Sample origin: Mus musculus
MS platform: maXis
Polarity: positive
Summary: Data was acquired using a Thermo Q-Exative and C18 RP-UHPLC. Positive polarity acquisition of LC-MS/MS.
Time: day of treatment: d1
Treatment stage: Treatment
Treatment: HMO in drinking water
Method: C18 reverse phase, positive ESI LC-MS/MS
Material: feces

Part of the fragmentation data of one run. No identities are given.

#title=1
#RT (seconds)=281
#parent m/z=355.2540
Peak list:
91.0525 1000
93.0693 556
105.0705 519
107.0841 824
119.0847 957
131.0842 556
133.1022 719
145.1012 849
147.1194 778
157.1003 987
159.1190 761
161.1303 581
173.1337 811
201.1689 765
213.1660 895
241.2020 552
245.1490 531
273.1799 686
$$$$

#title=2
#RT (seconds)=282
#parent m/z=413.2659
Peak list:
70.0652 168
79.0546 172
97.1026 183
113.0431 170
120.0796 205
173.1359 177
225.0259 181
233.1424 159
278.1898 222
301.1324 168
349.0569 162
353.2051 381
371.2087 254
388.6740 170
398.2339 181
411.1917 205
411.3247 185
413.2649 1000
$$$$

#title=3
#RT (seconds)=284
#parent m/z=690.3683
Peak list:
112.0743 435
116.0715 344
129.1022 607
166.0583 393
200.1275 304
225.1568 492
258.1573 344
259.1449 475
263.1404 583
271.1660 823
287.1610 869
297.1445 450
315.1552 716
355.2639 328
382.2287 532
400.2409 459
410.2317 415
428.2374 1000
$$$$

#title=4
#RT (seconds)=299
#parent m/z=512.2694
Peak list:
131.0689 117
168.1048 124
220.1431 226
251.1313 144
259.1795 295
287.1752 171
302.1327 242
335.0859 139
369.2162 359
413.2671 793
414.2674 277
415.2186 407
416.2232 254
447.2433 137
453.2570 116
465.2526 211
467.2587 116
512.2733 1000
$$$$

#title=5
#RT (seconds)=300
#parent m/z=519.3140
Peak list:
197.1278 21
371.2423 20
389.2523 20
431.2650 20
447.2932 862
448.2958 208
449.2991 39
517.3463 34
519.3143 1000
$$$$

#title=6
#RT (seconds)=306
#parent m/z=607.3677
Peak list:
101.1122 56
120.0802 66
129.1014 81
148.0781 79
150.0900 77
180.1026 74
213.7668 78
300.1795 83
327.7108 56
345.1386 69
387.2232 56
413.2599 60
477.3022 58
489.2866 63
535.3464 206
537.3516 57
605.3533 58
607.3672 1000
$$$$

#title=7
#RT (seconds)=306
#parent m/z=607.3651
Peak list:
97.0302 71
177.1639 103
229.1149 71
244.1340 85
313.1985 78
317.1718 93
327.1819 73
329.1818 79
338.6874 72
387.3192 72
413.2641 103
489.2906 81
535.3466 341
536.3571 121
567.6981 72
605.3013 72
605.4034 83
607.3637 1000
$$$$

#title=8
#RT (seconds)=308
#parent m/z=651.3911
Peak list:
116.0688 81
121.0866 74
129.1010 105
136.0732 74
199.1442 98
227.1094 82
262.9300 80
302.0597 75
355.0588 85
389.1290 86
397.0987 103
408.1599 76
425.8463 85
447.4163 78
495.2823 75
579.3664 217
580.3734 162
651.3917 1000
$$$$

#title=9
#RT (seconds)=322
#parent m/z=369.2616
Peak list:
75.0259 102
81.0719 108
86.0968 87
123.1451 93
130.0822 91
133.1005 216
171.1148 148
196.9761 93
201.0425 90
215.1790 87
215.9554 92
227.0705 101
230.9332 110
247.0877 92
253.1461 102
266.9555 97
344.3748 107
369.2609 1000
$$$$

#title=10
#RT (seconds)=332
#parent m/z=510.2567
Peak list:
138.0541 84
147.1171 81
163.0667 64
171.9399 68
187.0367 83
229.0426 71
254.1143 124
300.1250 76
301.1255 70
331.2157 77
367.1979 152
369.1970 65
413.2055 206
414.2130 87
431.2405 74
446.8147 86
483.2729 79
510.2561 1000
$$$$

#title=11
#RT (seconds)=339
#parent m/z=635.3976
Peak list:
116.0750 10
183.1272 11
260.2451 11
402.8554 10
454.1643 11
458.8585 12
465.3006 11
478.2344 11
501.2859 10
511.8586 10
512.8396 10
553.2590 12
563.3746 333
564.1038 11
564.3774 59
565.3788 45
633.3494 14
635.3981 1000
$$$$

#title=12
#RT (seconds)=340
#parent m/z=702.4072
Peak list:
116.0707 32
158.1168 21
169.1331 23
229.1548 41
287.1753 128
288.1807 34
297.1600 21
315.1692 22
333.1813 1000
334.1844 218
335.1859 29
361.1757 23
402.2357 28
446.2646 43
474.2588 96
475.2625 29
587.3435 56
588.3438 25
$$$$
